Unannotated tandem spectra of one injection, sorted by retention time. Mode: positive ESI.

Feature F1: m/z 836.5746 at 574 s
strong (>30%): 146.982 184.073 709.509 768.588 769.594
medium (5-30%): 86.097 208.002 563.535 650.582 651.588 653.546 654.554 655.560 710.518 711.536 721.517 747.496 748.498 770.601 774.569 775.528 775.579 780.586 781.594 833.645 834.527 834.590 834.650

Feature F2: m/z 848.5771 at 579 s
strong (>30%): 721.513 780.588 781.591
medium (5-30%): 146.982 184.073 377.307 575.537 667.568 722.518 723.517 782.601 783.581 785.532 786.554 787.545 791.564 792.566 844.620 845.631
weak (<5%): 121.101 293.284 661.551 846.635

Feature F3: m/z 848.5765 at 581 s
strong (>30%): 146.983 721.513 722.524 780.590 781.591
medium (5-30%): 86.097 184.073 293.289 377.309 575.539 667.571 723.525 782.603 786.554 791.553 792.581 794.599 844.616 845.625 846.614
weak (<5%): 109.103 185.080 724.537 787.546 845.716

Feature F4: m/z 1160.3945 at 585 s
strong (>30%): 184.073 721.517 768.588 780.588 781.596 794.609
medium (5-30%): 146.982 185.077 293.284 709.518 710.535 722.525 723.504 735.528 746.606 758.604 760.632 766.579 769.592 770.602 772.625 773.629 782.599 792.593 795.601 797.587 810.602 811.594

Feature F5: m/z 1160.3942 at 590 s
strong (>30%): 184.073 768.594 780.590 781.595 794.605
medium (5-30%): 86.099 146.984 575.545 709.517 721.512 722.527 735.533 736.527 746.610 758.610 759.612 766.574 769.589 770.603 782.605 792.596 795.610 796.578 810.597
weak (<5%): 710.510 772.603

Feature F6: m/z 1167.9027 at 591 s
strong (>30%): 184.073 721.514 780.587 794.602
medium (5-30%): 146.982 709.514 710.528 722.516 735.530 737.519 751.530 758.611 768.583 769.589 772.613 773.623 781.529 781.586 782.602 784.593 788.616 792.582 795.605 796.603 810.601 811.600 812.611

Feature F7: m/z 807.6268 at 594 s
strong (>30%): 146.982 184.073 605.552 627.532 751.525
medium (5-30%): 86.098 606.556 624.569 628.536 747.529 748.562 752.527 753.536 807.627
weak (<5%): 135.117 164.990 185.075 207.997 265.253 267.269 353.302 467.255 469.272 607.559 619.566 620.573 629.542 749.574

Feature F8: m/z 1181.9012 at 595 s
strong (>30%): 184.072 780.582 794.602 795.608 810.595 811.602
medium (5-30%): 146.981 185.079 627.535 709.529 721.515 722.526 735.531 736.535 751.525 752.528 758.607 768.590 769.596 781.593 782.591 784.579 785.584 788.616 789.622 796.610 812.609 818.596

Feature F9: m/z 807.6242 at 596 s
strong (>30%): 146.982 184.074 605.550 627.532 751.525
medium (5-30%): 86.098 164.993 606.553 624.567 628.536 747.527 748.560 752.526 753.535 807.629
weak (<5%): 125.002 185.076 265.253 353.305 467.249 469.271 526.324 607.557 619.566 625.520 625.572 629.546 749.563

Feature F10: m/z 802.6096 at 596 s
strong (>30%): 184.073
medium (5-30%): 146.982 185.077 605.556 619.570 624.572 627.536 735.525 747.542 751.521 794.606 795.605 800.628
weak (<5%): 86.098 184.035 186.072 606.543 620.564 628.537 736.526 748.550 752.529 788.609 798.641

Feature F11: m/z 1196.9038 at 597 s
strong (>30%): 184.073 794.600 810.599 811.606
medium (5-30%): 146.982 185.077 605.548 627.532 628.543 735.524 736.527 751.527 752.545 759.535 768.589 780.586 781.595 782.594 788.613 789.614 795.599 796.615 807.624 812.614 813.606 818.603 819.607 833.647

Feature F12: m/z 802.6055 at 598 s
strong (>30%): 184.074
medium (5-30%): 146.982 185.077 605.555 619.566 624.569 735.532 747.532 748.547 751.524 794.605 800.621
weak (<5%): 124.999 186.074 520.341 606.560 625.576 627.529 628.535 736.536 737.541 749.568 752.530 753.531 788.625 789.613 795.611 796.608

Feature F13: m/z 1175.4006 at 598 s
strong (>30%): 184.073 780.585 794.604 810.600 811.603
medium (5-30%): 146.980 185.074 627.532 709.517 710.517 721.516 722.525 735.529 736.536 746.600 751.527 758.604 768.588 769.586 781.592 782.600 784.580 788.618 789.618 795.608 796.602 812.601
weak (<5%): 86.096

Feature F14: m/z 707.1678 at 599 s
strong (>30%): 707.169
medium (5-30%): 184.075
weak (<5%): 355.062

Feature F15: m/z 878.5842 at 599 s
strong (>30%): 146.982 751.527 810.600 811.600
medium (5-30%): 305.983 605.552 627.532 628.533 752.534 812.602
weak (<5%): 86.098 184.071 467.258 606.554 753.536 807.614 808.644 809.573 813.600 878.581

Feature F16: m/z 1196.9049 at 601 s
strong (>30%): 184.073 810.598 811.602
medium (5-30%): 146.982 627.527 735.529 751.529 752.533 768.586 780.589 788.616 789.623 790.621 794.598 795.603 796.607 812.603 833.646
weak (<5%): 86.099 589.550 605.554 628.538 736.540 753.529 769.579 781.583 785.575 807.627

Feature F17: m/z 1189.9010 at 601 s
strong (>30%): 184.074 794.608 810.598 811.599
medium (5-30%): 146.983 185.079 605.551 627.538 721.510 735.527 736.526 748.557 751.527 752.527 768.588 772.621 773.630 780.595 781.583 788.618 789.617 795.603 812.611
weak (<5%): 753.532 784.578 796.628 807.644 813.614

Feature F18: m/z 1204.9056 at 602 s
strong (>30%): 810.599 811.605
medium (5-30%): 146.979 184.073 605.547 627.531 628.527 751.524 752.524 768.589 780.584 781.595 794.605 795.615 812.606
weak (<5%): 606.550 774.572 788.617 807.631 808.639 813.608 818.598 819.607 833.651

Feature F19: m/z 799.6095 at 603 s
strong (>30%): 184.074
medium (5-30%): 146.981 185.077 736.532 737.533 796.609 797.618
weak (<5%): 86.098 125.000 147.984 164.992 590.559 591.559 605.556 612.537 613.514 614.533 627.534 628.535 735.537 738.535 739.526 751.531 752.532 784.579 788.610 794.607 795.607

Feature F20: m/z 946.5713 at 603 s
strong (>30%): 146.981 751.525 810.600 811.598
medium (5-30%): 627.538 628.529 721.505 752.523 780.591 812.603
weak (<5%): 605.551 748.557 781.615 794.595

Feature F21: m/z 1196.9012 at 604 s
strong (>30%): 184.074 788.614 810.599 811.602
medium (5-30%): 146.983 627.528 628.531 735.529 736.527 751.527 752.530 780.591 789.619 794.598 795.603 812.613
weak (<5%): 86.098 125.001 185.073 198.091 605.549 629.534 768.589 781.587 790.622 792.586 807.639 813.601

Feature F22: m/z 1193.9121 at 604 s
strong (>30%): 184.073 810.597 811.602
medium (5-30%): 146.983 627.527 628.540 735.537 751.520 752.523 780.592 781.603 784.580 788.612 789.621 794.599 795.602 807.637 812.603
weak (<5%): 86.099 185.078 605.561 721.504 753.536 768.593 785.580 790.618 792.593 813.610

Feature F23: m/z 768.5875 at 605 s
strong (>30%): 184.074
medium (5-30%): 146.981 709.514 710.517 768.587
weak (<5%): 86.097 125.000 185.076 563.540 564.544 585.519 707.501 708.507 711.526 766.565

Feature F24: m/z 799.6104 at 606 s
strong (>30%): 184.073
medium (5-30%): 146.981 185.076 736.541 737.531 751.523 795.608 796.609 797.621
weak (<5%): 86.098 125.000 353.307 589.558 590.563 591.558 605.551 612.547 613.522 619.569 627.529 628.542 735.535 738.533 752.527 780.578 788.614 789.615 794.602

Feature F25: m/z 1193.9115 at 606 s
strong (>30%): 184.074 810.598 811.602
medium (5-30%): 146.982 605.551 627.531 628.540 735.524 751.524 752.529 780.590 781.585 784.587 788.617 789.620 794.605 795.605 812.607 813.613
weak (<5%): 86.099 198.090 721.513 736.523 768.585 790.622 796.604 807.636 833.648

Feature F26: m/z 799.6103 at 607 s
strong (>30%): 184.074
medium (5-30%): 146.982 185.078 736.530 737.533 796.613 797.617
weak (<5%): 86.098 124.999 186.079 467.257 528.343 589.554 590.565 591.552 605.549 606.558 613.513 614.520 627.528 628.528 735.541 738.535 739.525 751.519 788.617 794.600 795.612

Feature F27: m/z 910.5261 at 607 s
strong (>30%): 305.980 910.524
medium (5-30%): 146.983 184.073 303.986 306.982 768.578 810.585 811.602
weak (<5%): 206.060 283.022 709.508 769.589 780.586 781.620 908.531

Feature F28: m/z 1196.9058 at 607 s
strong (>30%): 184.073 810.599 811.599
medium (5-30%): 146.981 605.542 627.532 735.532 736.528 751.520 752.531 768.586 788.616 789.618 794.605 795.604 812.614
weak (<5%): 86.096 185.075 606.546 628.536 629.548 709.514 753.527 780.588 781.594 785.582 792.590 796.610

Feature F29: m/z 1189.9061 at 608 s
strong (>30%): 184.072 810.597 811.602
medium (5-30%): 146.983 185.079 605.548 627.532 628.535 721.512 735.527 751.521 752.528 772.619 773.627 780.583 781.591 784.583 788.617 789.624 790.619 794.602 795.602 812.604
weak (<5%): 722.524 782.578 807.636 813.608 818.590

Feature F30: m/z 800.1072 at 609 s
strong (>30%): 184.073
medium (5-30%): 146.981 185.077 737.536 751.523 796.613 797.613
weak (<5%): 86.096 125.000 591.563 605.546 613.536 614.523 619.568 627.535 628.541 735.524 736.543 738.504 738.545 739.527 752.526 784.585 788.612 789.620 794.599 795.600 798.566

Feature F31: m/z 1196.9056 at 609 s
strong (>30%): 184.074 788.615 810.598 811.601
medium (5-30%): 146.981 185.076 605.549 627.532 628.535 735.532 751.526 752.527 780.596 789.621 794.603 795.601 812.606 813.601
weak (<5%): 736.536 753.528 768.579 769.599 784.580 790.619 793.587 796.592 807.640 818.596

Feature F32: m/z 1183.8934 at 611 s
strong (>30%): 184.074 810.599 811.603
medium (5-30%): 86.096 146.981 605.551 627.529 709.510 735.529 751.528 752.523 768.584 769.591 772.626 773.617 780.587 781.584 784.581 785.582 788.617 789.613 794.605 795.605 796.611 812.603
weak (<5%): 782.596 807.629 813.605

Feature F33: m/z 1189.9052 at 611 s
strong (>30%): 184.074 810.598 811.598
medium (5-30%): 146.981 627.538 735.530 751.525 752.525 780.584 781.595 784.581 788.621 789.620 794.603 795.609 812.605 813.606 818.597
weak (<5%): 86.096 185.076 198.087 605.560 629.539 721.514 772.617 773.641 790.628 796.607

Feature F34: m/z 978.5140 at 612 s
strong (>30%): 751.531 810.595 811.602
medium (5-30%): 146.981 184.072 605.546 606.550 627.534 628.538 752.525 780.592 812.608
weak (<5%): 782.593

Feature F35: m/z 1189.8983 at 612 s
strong (>30%): 184.073 788.619 810.597 811.603
medium (5-30%): 146.982 185.077 627.533 628.535 721.525 735.530 751.529 752.529 780.586 781.589 784.581 785.593 789.620 794.608 795.604 812.607
weak (<5%): 605.549 606.547 722.545 736.544 748.559 753.522 773.621 807.629

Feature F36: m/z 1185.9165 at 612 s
strong (>30%): 184.074 810.598 811.603
medium (5-30%): 86.099 146.982 627.531 628.531 709.513 710.529 735.534 751.523 752.528 768.586 769.596 772.624 780.592 781.591 784.583 788.618 789.619 792.581 794.601 795.605 796.604 812.606
weak (<5%): 605.545 736.535 813.594

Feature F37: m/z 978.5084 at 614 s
strong (>30%): 810.601 811.600
medium (5-30%): 86.096 146.982 500.271 605.548 627.540 628.525 751.523 752.523 753.526 768.584 780.584 812.608
weak (<5%): 164.993 184.072 499.282

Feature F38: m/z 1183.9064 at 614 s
strong (>30%): 184.074 810.599 811.605
medium (5-30%): 146.982 605.545 627.533 721.512 735.529 751.526 752.533 768.589 769.582 772.621 773.629 780.584 781.595 782.600 784.593 785.589 788.618 789.620 792.581 794.599 795.608 796.623 812.596
weak (<5%): 709.513 762.600

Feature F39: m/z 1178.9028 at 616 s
strong (>30%): 184.073 810.599 811.604
medium (5-30%): 146.982 185.075 627.541 709.507 721.518 735.529 751.528 752.531 758.604 768.592 769.582 772.630 780.594 781.596 784.584 785.586 788.614 790.624 794.605 795.613 812.603
weak (<5%): 722.537 736.532 753.525 759.619

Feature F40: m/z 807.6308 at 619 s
strong (>30%): 146.982 605.552 627.533 751.524
medium (5-30%): 86.097 164.992 184.073 467.251 606.554 628.535 752.530 753.531
weak (<5%): 109.103 123.116 147.986 265.251 267.271 468.259 469.269 504.341 506.364 526.327 607.557 624.566 629.537 748.557 749.568 807.627

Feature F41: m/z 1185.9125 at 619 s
strong (>30%): 184.073 810.597 811.602
medium (5-30%): 146.982 605.541 627.530 709.507 721.514 735.533 751.528 752.526 768.595 769.592 772.626 780.591 781.597 784.584 788.611 789.621 794.609 795.613 796.610 812.605 813.611
weak (<5%): 86.098 773.628 785.589 807.631

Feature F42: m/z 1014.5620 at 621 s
strong (>30%): 810.598 811.603
medium (5-30%): 146.979 184.072 605.561 627.537 751.523 752.530 812.603 813.609 878.578
weak (<5%): 794.605

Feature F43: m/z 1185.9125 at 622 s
strong (>30%): 184.073 810.598 811.601
medium (5-30%): 146.980 605.548 627.532 709.523 735.532 751.525 752.527 768.591 772.619 780.587 781.597 784.578 785.593 788.620 794.602 795.618 812.604
weak (<5%): 164.993 628.534 710.511 789.610 813.604

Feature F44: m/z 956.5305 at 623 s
strong (>30%): 184.073 788.618
medium (5-30%): 146.982 185.077 305.982 627.536 751.529 752.534 784.586 785.597 789.621 794.608 810.595 811.606 812.608 813.600 910.524
weak (<5%): 735.542

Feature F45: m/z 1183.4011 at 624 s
strong (>30%): 184.073 810.596 811.601
medium (5-30%): 146.980 185.076 627.535 751.523 752.535 768.583 769.610 772.622 773.624 780.589 781.598 784.587 785.584 788.620 789.623 794.609 795.603 812.608
weak (<5%): 628.532 710.507 735.530 766.578 770.612 782.580 813.618

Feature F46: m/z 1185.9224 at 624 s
strong (>30%): 184.072 810.599 811.604
medium (5-30%): 146.981 185.077 627.531 628.538 709.514 751.525 752.531 768.586 769.595 772.617 780.592 781.601 788.607 789.621 794.601 795.609 812.611
weak (<5%): 722.543 735.517 770.604 784.595 790.620 792.579 796.604 878.587

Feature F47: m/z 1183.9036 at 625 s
strong (>30%): 184.075 751.523 810.598 811.602
medium (5-30%): 146.981 198.091 627.526 628.538 735.532 752.530 766.563 768.591 769.588 772.626 780.589 781.585 784.579 785.582 788.624 789.623 794.601 795.599 812.605
weak (<5%): 605.545 792.576 813.599

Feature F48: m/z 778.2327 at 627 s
strong (>30%): 146.982 184.073 721.513 722.520
medium (5-30%): 86.097 185.076 293.285 355.067 359.026 575.539 597.528 598.534 723.515 774.622 775.623 776.548
weak (<5%): 124.998 164.992 186.078 285.009 294.283 299.062 307.300 356.065 576.543 579.537 591.551 709.513

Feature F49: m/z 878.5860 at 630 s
strong (>30%): 751.525 810.599 811.602
medium (5-30%): 146.982 605.553 606.559 627.530 628.536 752.530 753.535 812.604
weak (<5%): 147.984 305.979 807.629 813.593 876.627 878.585

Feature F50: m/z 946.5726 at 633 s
strong (>30%): 751.526 810.598 811.600
medium (5-30%): 146.983 605.550 627.533 628.536 752.533 780.594 812.611 813.611
weak (<5%): 721.527 722.515

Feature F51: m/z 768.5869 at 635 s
strong (>30%): 184.073
medium (5-30%): 146.981 185.078 709.517 710.519 768.585
weak (<5%): 86.098 125.000 563.540 564.543 585.520 586.526 707.504 708.509 711.524 766.568

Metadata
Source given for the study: food metagenome
Acquired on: maXis
Study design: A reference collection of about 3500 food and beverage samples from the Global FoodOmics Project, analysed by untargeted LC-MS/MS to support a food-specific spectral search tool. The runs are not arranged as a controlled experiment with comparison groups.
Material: food and beverage
Extract: ethanol
Method: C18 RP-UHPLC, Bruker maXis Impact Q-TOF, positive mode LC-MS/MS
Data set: Global Foodomics dataset 3500
Tags: food
